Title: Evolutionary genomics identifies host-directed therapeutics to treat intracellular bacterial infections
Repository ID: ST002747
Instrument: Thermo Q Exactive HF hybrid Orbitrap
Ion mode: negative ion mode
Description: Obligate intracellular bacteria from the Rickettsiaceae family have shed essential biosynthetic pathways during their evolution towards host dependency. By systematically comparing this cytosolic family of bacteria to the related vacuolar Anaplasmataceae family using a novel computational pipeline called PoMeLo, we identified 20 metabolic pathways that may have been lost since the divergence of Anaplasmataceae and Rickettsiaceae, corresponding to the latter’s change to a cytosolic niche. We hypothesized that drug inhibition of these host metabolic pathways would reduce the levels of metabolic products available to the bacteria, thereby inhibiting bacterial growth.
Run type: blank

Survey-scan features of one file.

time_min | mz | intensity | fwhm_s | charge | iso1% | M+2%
8.75 | 220.9877 | 6.8e4 | 5 | - | - | -
8.75 | 147.0523 | 6.5e4 | 4 | - | - | -
8.75 | 450.0254 | 6.0e4 | 5 | - | - | -
8.75 | 323.0293 | 5.6e4 | 5 | - | - | -
8.75 | 154.9749 | 5.0e4 | 5 | - | - | -
8.75 | 123.0087 | 4.9e4 | 7 | - | - | -
8.75 | 287.9981 | 4.7e4 | 5 | - | - | -
8.75 | 109.0293 | 4.6e4 | 2 | - | - | -
8.75 | 267.0097 | 4.6e4 | 10 | - | - | -
8.75 | 186.9894 | 3.8e5 | 4 | - | - | -
8.75 | 343.1004 | 2.8e5 | 4 | - | - | -
8.75 | 129.0415 | 2.1e5 | 2 | - | - | -
8.75 | 473.0147 | 1.3e5 | 4 | - | - | -
8.75 | 352.0488 | 1.2e5 | 4 | - | - | -
8.75 | 493.1727 | 1.1e5 | 3 | - | - | -
8.75 | 375.0379 | 9.9e4 | 5 | - | - | -
8.75 | 453.0330 | 8.7e4 | 3 | - | - | -
8.75 | 298.1295 | 8.5e4 | 4 | - | - | -
8.75 | 357.0517 | 6.3e4 | 3 | - | - | -
8.75 | 496.9151 | 5.1e4 | 6 | - | - | -
8.75 | 177.0402 | 5.0e4 | 4 | - | - | -
8.75 | 251.0024 | 4.9e4 | 3 | - | - | -
8.76 | 146.0458 | 3.2e5 | 4 | - | - | -
8.76 | 107.0873 | 1.6e5 | 3 | - | - | -
8.76 | 337.0930 | 9.9e4 | 4 | - | - | -
8.76 | 150.0338 | 8.4e4 | 4 | - | - | -
8.76 | 212.0602 | 7.9e4 | 5 | - | - | -
8.76 | 235.0034 | 7.2e4 | 5 | - | - | -
8.76 | 390.8704 | 7.1e4 | 16 | - | - | -
8.76 | 271.0360 | 6.0e4 | 6 | - | - | -
8.76 | 284.9984 | 5.2e4 | 7 | - | - | -
8.76 | 570.9918 | 5.2e4 | 5 | - | - | -
8.77 | 268.0173 | 6.2e4 | 5 | - | - | -
8.77 | 351.0605 | 5.7e4 | 3 | - | - | -
8.78 | 166.9749 | 8.2e4 | 6 | - | - | -
8.78 | 319.0626 | 6.1e4 | 4 | - | - | -
8.78 | 420.9200 | 5.9e4 | 8 | - | - | -
8.78 | 360.9710 | 5.4e4 | 5 | - | - | -
8.78 | 247.0339 | 4.6e4 | 4 | - | - | -
8.78 | 367.0004 | 3.6e5 | 6 | - | - | -
